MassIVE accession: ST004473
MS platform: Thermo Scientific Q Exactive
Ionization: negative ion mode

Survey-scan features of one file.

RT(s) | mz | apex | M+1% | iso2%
421 | 123.949 | 2.0e6 | - | -
421 | 303.980 | 2.0e6 | - | -
421 | 355.985 | 1.9e6 | - | -
421 | 354.986 | 1.8e6 | - | -
421 | 330.482 | 1.8e6 | - | -
421 | 409.986 | 1.4e6 | 38 | 51
421 | 250.977 | 1.4e6 | - | -
421 | 106.923 | 1.4e6 | - | -
421 | 246.982 | 1.4e6 | - | -
421 | 108.920 | 1.2e6 | - | -
421 | 74.940 | 1.1e6 | - | -
421 | 299.986 | 1.1e6 | - | -
421 | 331.480 | 1.1e6 | - | -
421 | 357.982 | 1.0e6 | - | -
421 | 327.486 | 1.0e6 | - | -
421 | 199.970 | 9.2e5 | - | -
421 | 383.485 | 9.1e5 | - | -
421 | 463.988 | 8.5e5 | - | -
421 | 358.980 | 8.4e5 | - | -
421 | 305.977 | 8.1e5 | - | -
421 | 91.967 | 8.0e5 | - | -
421 | 353.988 | 7.0e5 | - | -
421 | 381.488 | 6.6e5 | - | -
421 | 838.007 | 6.4e5 | 44 | 55
421 | 384.483 | 5.5e5 | - | -
421 | 435.490 | 5.5e5 | - | -
421 | 695.999 | 5.4e5 | - | -
421 | 302.981 | 5.4e5 | - | -
421 | 491.488 | 5.2e5 | - | -
421 | 437.487 | 5.1e5 | - | -
421 | 332.479 | 4.7e5 | - | -
421 | 694.002 | 4.6e5 | 26 | -
422 | 117.019 | 2.8e6 | 5 | -
422 | 128.035 | 2.0e6 | 8 | -
422 | 159.086 | 1.8e6 | 11 | -
422 | 129.056 | 1.2e6 | 7 | -
422 | 108.029 | 9.9e5 | - | -
422 | 461.991 | 7.9e5 | - | -
422 | 131.035 | 6.5e5 | - | -
422 | 145.051 | 4.8e5 | - | -
424 | 123.048 | 2.3e6 | - | -
424 | 77.015 | 1.2e6 | - | -
424 | 158.082 | 1.0e6 | - | -
424 | 145.070 | 9.7e5 | 7 | -
424 | 187.098 | 6.4e5 | 10 | -
424 | 116.035 | 4.7e5 | - | -
424 | 173.082 | 4.6e5 | - | -
425 | 101.024 | 3.2e6 | 4 | 10
425 | 75.008 | 1.5e6 | 5 | -
426 | 92.928 | 3.6e6 | - | -
426 | 94.925 | 2.6e6 | - | -
428 | 255.233 | 1.8e6 | 16 | -
428 | 73.029 | 1.1e6 | - | -
428 | 283.264 | 9.1e5 | - | -
428 | 115.040 | 6.3e5 | - | -
428 | 105.038 | 5.2e5 | - | -
429 | 90.019 | 5.7e5 | - | -
429 | 166.051 | 5.4e5 | 9 | -
429 | 330.919 | 4.7e5 | 21 | 44
431 | 134.895 | 1.9e6 | - | -
431 | 190.037 | 1.2e6 | 7 | -
431 | 155.911 | 8.8e5 | 11 | 82
431 | 234.048 | 7.6e5 | - | -
431 | 96.970 | 6.1e5 | - | -
431 | 87.045 | 6.0e5 | - | -
431 | 136.892 | 6.0e5 | - | -
432 | 219.037 | 6.2e6 | - | -
432 | 221.034 | 2.0e6 | - | -
432 | 182.930 | 1.4e6 | 13 | 45
432 | 209.949 | 9.0e5 | 12 | 14
432 | 208.934 | 8.5e5 | - | -
432 | 183.060 | 6.7e5 | - | -
432 | 101.061 | 6.6e5 | 6 | -
432 | 136.052 | 5.1e5 | - | -
432 | 218.034 | 5.0e5 | - | -
438 | 118.041 | 8.5e5 | - | -
439 | 157.123 | 7.5e5 | 10 | -
439 | 143.108 | 7.4e5 | - | -
439 | 115.076 | 6.7e5 | - | -
441 | 279.039 | 1.7e6 | 9 | 31
441 | 243.062 | 7.1e5 | 8 | -
444 | 142.051 | 5.5e5 | 10 | -
447 | 134.047 | 5.2e5 | 7 | -
460 | 89.024 | 3.5e6 | 7 | 9
460 | 92.034 | 2.6e6 | - | -
463 | 157.037 | 1.1e6 | 4 | -
466 | 103.040 | 1.0e7 | 4 | 1
476 | 205.098 | 4.6e5 | 11 | -
495 | 218.206 | 4.9e5 | 9 | -
498 | 218.103 | 4.7e7 | 10 | 1
498 | 281.099 | 3.1e6 | 9 | 2
498 | 437.214 | 2.0e6 | 17 | 2
498 | 254.080 | 1.0e6 | 9 | 27
498 | 146.082 | 8.4e5 | 7 | -
498 | 171.114 | 8.2e5 | 7 | -
498 | 300.106 | 5.5e5 | 13 | -
499 | 142.020 | 5.3e5 | - | -
502 | 144.103 | 4.7e5 | 9 | -
519 | 285.086 | 4.6e5 | 18 | -
520 | 203.082 | 1.9e7 | 12 | 1
520 | 121.029 | 2.9e6 | 8 | -
520 | 190.037 | 1.9e6 | 7 | -
520 | 116.050 | 1.2e6 | 10 | -
522 | 246.075 | 2.6e6 | 11 | -
522 | 165.069 | 7.4e5 | 10 | 12
522 | 351.133 | 7.3e5 | 20 | -
522 | 123.902 | 6.3e5 | - | -
522 | 445.091 | 6.1e5 | 21 | 36
522 | 116.035 | 5.8e5 | - | -
523 | 164.072 | 1.8e8 | 10 | -
523 | 147.045 | 7.9e6 | 10 | 1
523 | 340.034 | 9.4e5 | 12 | 42
525 | 204.064 | 5.8e5 | 12 | -
529 | 164.138 | 1.6e6 | - | -
533 | 83.025 | 5.8e5 | - | -
535 | 141.017 | 1.3e7 | 4 | -
535 | 164.139 | 7.4e5 | - | -
546 | 75.008 | 9.3e5 | - | -
547 | 130.087 | 4.8e8 | 7 | -
547 | 212.090 | 4.0e6 | 8 | -
547 | 131.084 | 1.8e6 | 8 | -
547 | 283.164 | 1.5e6 | 13 | -
547 | 261.182 | 8.3e5 | 16 | -
547 | 377.123 | 7.3e5 | 14 | 40
547 | 288.077 | 5.7e5 | 15 | -
549 | 119.017 | 1.9e6 | 3 | 4
549 | 306.049 | 1.0e6 | 11 | 36
549 | 170.080 | 7.8e5 | 9 | -
549 | 226.075 | 6.9e5 | 9 | -
550 | 130.135 | 6.0e6 | 6 | -
552 | 130.040 | 4.6e6 | 6 | -
564 | 130.040 | 1.1e6 | - | -
576 | 128.035 | 4.4e6 | 5 | 1
576 | 169.098 | 7.7e5 | 9 | -
577 | 130.087 | 4.5e8 | 7 | -
577 | 212.090 | 3.8e6 | 10 | -
577 | 131.084 | 1.5e6 | 8 | -
577 | 283.164 | 1.4e6 | 12 | -
577 | 306.049 | 8.7e5 | 11 | 39
577 | 226.075 | 7.6e5 | 8 | -
577 | 170.080 | 6.2e5 | - | -
577 | 288.077 | 5.6e5 | 9 | -
577 | 261.182 | 5.6e5 | 12 | -
577 | 377.123 | 4.6e5 | 20 | 40
580 | 130.040 | 5.8e6 | 6 | -
590 | 130.040 | 1.8e6 | - | -
594 | 130.135 | 1.1e6 | - | -
595 | 75.008 | 8.6e5 | - | -
598 | 148.044 | 1.6e7 | 6 | 5
598 | 230.047 | 7.4e5 | 6 | 5
602 | 130.135 | 6.2e5 | - | -
605 | 217.003 | 4.4e6 | 6 | -
607 | 201.025 | 2.6e6 | 6 | 16
607 | 156.991 | 4.7e5 | - | -
608 | 174.992 | 1.0e6 | 5 | -
611 | 298.160 | 3.3e6 | 6 | 1
611 | 174.104 | 4.8e5 | - | -
612 | 99.006 | 1.0e6 | 3 | -
614 | 196.061 | 3.8e6 | 10 | -
614 | 199.969 | 2.6e6 | 3 | 8
615 | 165.019 | 2.1e6 | 10 | -
615 | 316.117 | 8.3e5 | 5 | 4
615 | 187.098 | 4.6e5 | 9 | -
617 | 265.083 | 1.9e6 | 11 | 1
617 | 116.929 | 1.6e6 | - | -
617 | 284.145 | 9.4e5 | 5 | -
617 | 194.906 | 7.4e5 | - | -
617 | 134.895 | 5.6e5 | - | -
627 | 146.966 | 1.4e6 | - | -
628 | 400.112 | 7.8e5 | 11 | 9
628 | 124.007 | 7.2e5 | - | -
628 | 115.076 | 4.7e5 | - | -
630 | 180.066 | 9.8e7 | 10 | 1
630 | 163.040 | 1.6e6 | 10 | 2
630 | 119.050 | 1.6e6 | 10 | -
631 | 383.122 | 3.8e6 | 16 | 2
631 | 262.070 | 1.9e6 | 9 | -
631 | 202.048 | 1.8e6 | 9 | -
631 | 265.044 | 1.3e6 | 8 | -
631 | 93.034 | 1.0e6 | 6 | -
631 | 361.141 | 6.5e5 | 17 | -
631 | 405.104 | 5.6e5 | 22 | -
634 | 179.989 | 9.9e5 | 10 | -
644 | 357.109 | 1.8e6 | 16 | -
647 | 83.025 | 5.0e5 | - | -
649 | 94.981 | 4.3e6 | - | -
651 | 106.041 | 5.7e5 | - | -
652 | 116.072 | 2.4e8 | 6 | -
652 | 198.075 | 1.4e6 | 8 | -
652 | 117.069 | 8.0e5 | 6 | -
652 | 156.064 | 5.6e5 | - | -
656 | 101.061 | 4.6e5 | - | -
661 | 116.112 | 2.9e6 | - | -
662 | 83.025 | 5.6e5 | 4 | -
666 | 116.032 | 9.7e5 | - | -
679 | 194.906 | 5.7e5 | - | -
682 | 285.002 | 6.4e5 | 10 | -
686 | 247.068 | 6.9e5 | - | -
688 | 248.072 | 8.3e6 | - | -
691 | 115.040 | 4.7e5 | - | -
692 | 122.045 | 8.5e5 | - | -
692 | 92.062 | 5.9e5 | - | -
692 | 245.219 | 5.5e5 | - | -
693 | 366.150 | 1.1e6 | 12 | -
693 | 302.155 | 5.7e5 | - | -
695 | 184.995 | 2.0e6 | - | -
696 | 117.019 | 5.8e5 | - | -
698 | 267.079 | 6.2e5 | - | -
698 | 74.003 | 6.0e5 | - | -
698 | 118.000 | 4.6e5 | - | -
699 | 223.050 | 4.9e6 | - | -
699 | 220.049 | 1.2e6 | - | -
699 | 87.027 | 9.9e5 | - | -
699 | 245.221 | 8.4e5 | - | -
699 | 92.006 | 7.9e5 | - | -
700 | 185.076 | 2.0e8 | 0 | 1
700 | 371.160 | 3.1e7 | 0 | 2
700 | 123.048 | 2.2e7 | 0 | 1
700 | 221.053 | 1.5e7 | - | -
700 | 370.156 | 4.8e6 | - | -
700 | 89.043 | 4.2e6 | - | -
700 | 565.229 | 2.6e6 | - | -
700 | 117.038 | 2.0e6 | - | -
700 | 131.044 | 1.3e6 | - | -
700 | 377.146 | 1.2e6 | - | -
700 | 122.045 | 1.2e6 | - | -
700 | 148.052 | 1.2e6 | - | -
700 | 143.023 | 9.9e5 | - | -
700 | 179.056 | 9.5e5 | 8 | 6
700 | 431.181 | 9.3e5 | - | -
700 | 104.034 | 9.2e5 | - | -
700 | 327.101 | 8.2e5 | - | -
700 | 76.039 | 5.6e5 | - | -
702 | 245.097 | 7.6e7 | 2 | 2
702 | 92.034 | 5.1e7 | - | -
702 | 74.024 | 3.5e7 | 0 | -
702 | 118.041 | 3.0e7 | 0 | 1
702 | 167.066 | 2.2e7 | 0 | 1
702 | 105.038 | 1.7e7 | 0 | 1
702 | 184.073 | 1.6e7 | - | -
702 | 149.055 | 1.4e7 | - | -
702 | 244.094 | 6.2e6 | - | -
702 | 136.052 | 5.9e6 | - | -
702 | 154.062 | 4.4e6 | - | -
702 | 90.019 | 3.6e6 | - | -
702 | 100.031 | 2.4e6 | - | -
702 | 75.000 | 2.2e6 | - | -
702 | 91.031 | 2.0e6 | - | -
702 | 166.062 | 1.8e6 | - | -
702 | 73.020 | 1.4e6 | - | -
702 | 117.019 | 1.3e6 | 4 | -
702 | 103.022 | 5.1e5 | - | -
703 | 379.146 | 3.3e7 | 1 | 2
703 | 378.149 | 7.7e6 | - | -
703 | 378.142 | 5.2e6 | - | -
703 | 183.070 | 1.3e6 | - | -
703 | 231.082 | 8.2e5 | 11 | -
703 | 73.029 | 6.4e5 | - | -
704 | 92.063 | 8.8e5 | - | -
704 | 118.082 | 4.7e5 | - | -
706 | 74.044 | 6.4e5 | - | -
706 | 244.976 | 6.2e5 | - | -
709 | 143.108 | 5.6e5 | - | -
716 | 285.002 | 7.2e5 | 11 | -
726 | 359.125 | 5.6e5 | 17 | -
727 | 103.004 | 3.2e6 | 3 | 2
732 | 286.124 | 8.8e5 | 4 | -
774 | 164.039 | 2.0e6 | 5 | 4
776 | 146.966 | 7.6e5 | - | -
777 | 146.046 | 2.4e6 | 6 | -
779 | 119.054 | 1.7e6 | 2 | -
779 | 259.091 | 1.2e6 | 9 | -
779 | 304.135 | 1.1e6 | 3 | 2
779 | 200.054 | 7.8e5 | 8 | -
779 | 203.028 | 5.5e5 | 6 | -
780 | 118.051 | 3.8e7 | 0 | 1
782 | 219.562 | 2.1e6 | 18 | -
782 | 440.132 | 1.9e6 | 16 | -
782 | 72.009 | 8.7e5 | - | -
784 | 194.906 | 6.4e6 | - | -
784 | 115.921 | 1.4e6 | - | -
784 | 195.906 | 1.1e6 | - | -
784 | 272.883 | 4.8e5 | - | -
787 | 96.960 | 1.9e8 | 0 | 5
787 | 194.927 | 3.3e7 | - | -
787 | 259.839 | 4.0e6 | - | -
787 | 196.923 | 2.9e6 | - | -
787 | 216.909 | 2.3e6 | - | -
787 | 97.959 | 1.5e6 | - | -
787 | 118.942 | 9.7e5 | - | -
787 | 196.931 | 5.8e5 | - | -
787 | 178.963 | 5.4e5 | - | -
787 | 195.927 | 4.9e5 | - | -
789 | 179.882 | 9.0e5 | - | -
790 | 96.991 | 2.0e6 | - | -
790 | 174.937 | 1.9e6 | - | -
790 | 196.885 | 1.7e6 | - | -
790 | 75.008 | 1.1e6 | - | -
791 | 252.915 | 9.2e5 | - | -
791 | 96.930 | 9.0e5 | 4 | -
793 | 194.906 | 1.1e7 | - | -
793 | 195.906 | 1.8e6 | 8 | 2
793 | 134.895 | 1.7e6 | - | -
793 | 136.892 | 5.8e5 | - | -
793 | 192.911 | 5.8e5 | - | -
794 | 115.921 | 1.5e6 | - | -
794 | 217.003 | 1.4e6 | 6 | -
794 | 272.883 | 1.0e6 | - | -
794 | 236.953 | 8.2e5 | - | -
794 | 99.926 | 7.1e5 | - | -
796 | 145.062 | 2.2e6 | 5 | 1
796 | 248.072 | 5.7e5 | - | -
797 | 74.024 | 6.2e6 | 2 | -
803 | 89.024 | 1.4e6 | - | -
803 | 115.040 | 6.3e5 | - | -
804 | 104.035 | 1.5e7 | 1 | -
809 | 231.060 | 6.8e5 | - | -
810 | 146.966 | 5.2e5 | - | -
810 | 214.049 | 5.1e5 | - | -
812 | 201.025 | 1.3e6 | 6 | 14
813 | 174.992 | 6.1e5 | - | -
813 | 316.117 | 5.7e5 | 10 | -
816 | 116.929 | 8.2e6 | - | -
816 | 117.929 | 1.0e6 | 7 | -
826 | 260.998 | 9.8e5 | 6 | -
830 | 239.017 | 6.0e6 | 7 | 8
830 | 179.056 | 5.4e6 | 7 | 1
830 | 239.077 | 3.3e6 | 8 | 2
830 | 242.052 | 4.6e5 | 5 | -
837 | 353.149 | 2.3e6 | - | -
837 | 416.145 | 2.0e6 | - | -
837 | 413.171 | 1.2e6 | 2 | 2
846 | 248.072 | 7.5e5 | - | -
846 | 221.053 | 6.5e5 | - | -
898 | 172.958 | 1.3e6 | - | -
901 | 154.947 | 7.1e5 | - | -
904 | 76.970 | 4.6e5 | - | -
930 | 105.989 | 1.1e6 | - | -
943 | 146.966 | 1.2e6 | - | -
957 | 235.954 | 6.5e5 | - | -
964 | 96.960 | 5.4e5 | - | -
977 | 96.960 | 8.2e5 | - | -
980 | 78.959 | 4.7e6 | - | -
982 | 96.970 | 1.5e7 | - | -
985 | 196.895 | 1.1e6 | - | -
987 | 254.913 | 5.1e5 | - | -
988 | 96.960 | 9.8e5 | - | -
991 | 96.960 | 9.9e5 | - | -
996 | 174.947 | 1.2e6 | - | -
1006 | 272.883 | 8.2e5 | - | -
1007 | 194.906 | 2.6e6 | - | -
1013 | 94.981 | 7.2e6 | - | -
1017 | 83.025 | 5.5e5 | - | -
1017 | 76.970 | 4.8e5 | - | -
1019 | 114.980 | 1.0e6 | 3 | -
1019 | 236.861 | 4.7e5 | - | -
1020 | 194.946 | 1.3e6 | 2 | 7
1020 | 106.041 | 4.7e5 | - | -
1020 | 158.970 | 1.2e6 | 3 | -
1020 | 254.968 | 6.2e5 | 6 | -
1020 | 192.957 | 4.8e5 | - | -
1022 | 156.991 | 4.4e7 | 4 | 8
1022 | 140.964 | 8.4e5 | - | -
1022 | 220.887 | 7.4e5 | - | -
1023 | 302.890 | 5.8e5 | - | -
1024 | 196.983 | 1.6e6 | - | -
1024 | 278.929 | 1.3e6 | 6 | 15
1024 | 236.918 | 8.4e5 | - | -
1024 | 204.913 | 8.1e5 | - | -
1024 | 178.934 | 6.6e5 | - | -
1024 | 157.053 | 5.5e5 | - | -
1024 | 318.922 | 5.9e5 | - | -
1025 | 220.944 | 2.6e6 | 3 | 8
1025 | 298.932 | 7.6e5 | - | -
1026 | 176.984 | 1.7e6 | - | -
1026 | 142.996 | 1.3e6 | 3 | -
1026 | 286.916 | 1.3e6 | - | -
1026 | 360.932 | 7.9e5 | 9 | 13
1026 | 244.906 | 6.0e5 | - | -
1026 | 376.964 | 5.6e5 | 13 | 16
1026 | 262.955 | 5.0e6 | 5 | 6
1026 | 302.948 | 1.7e6 | 6 | 9
1026 | 162.960 | 1.3e6 | - | -
1026 | 228.932 | 6.3e5 | - | -
1026 | 326.909 | 5.2e5 | - | -
1026 | 442.935 | 4.7e5 | - | -
1027 | 126.905 | 6.9e5 | - | -
1027 | 100.986 | 5.7e5 | - | -
1027 | 238.994 | 3.5e6 | - | -
1028 | 204.971 | 5.1e6 | 3 | -
1028 | 368.919 | 9.5e5 | 8 | -
1028 | 106.041 | 7.3e5 | - | -
1028 | 141.070 | 4.8e6 | 5 | -
1028 | 344.958 | 3.2e6 | 8 | -
1028 | 278.986 | 2.5e6 | 7 | 7
1028 | 270.942 | 1.7e6 | 6 | -
1028 | 258.987 | 5.2e5 | - | -
1030 | 146.966 | 1.2e6 | - | -
1030 | 131.083 | 9.1e5 | - | -
1030 | 142.996 | 2.0e6 | - | -
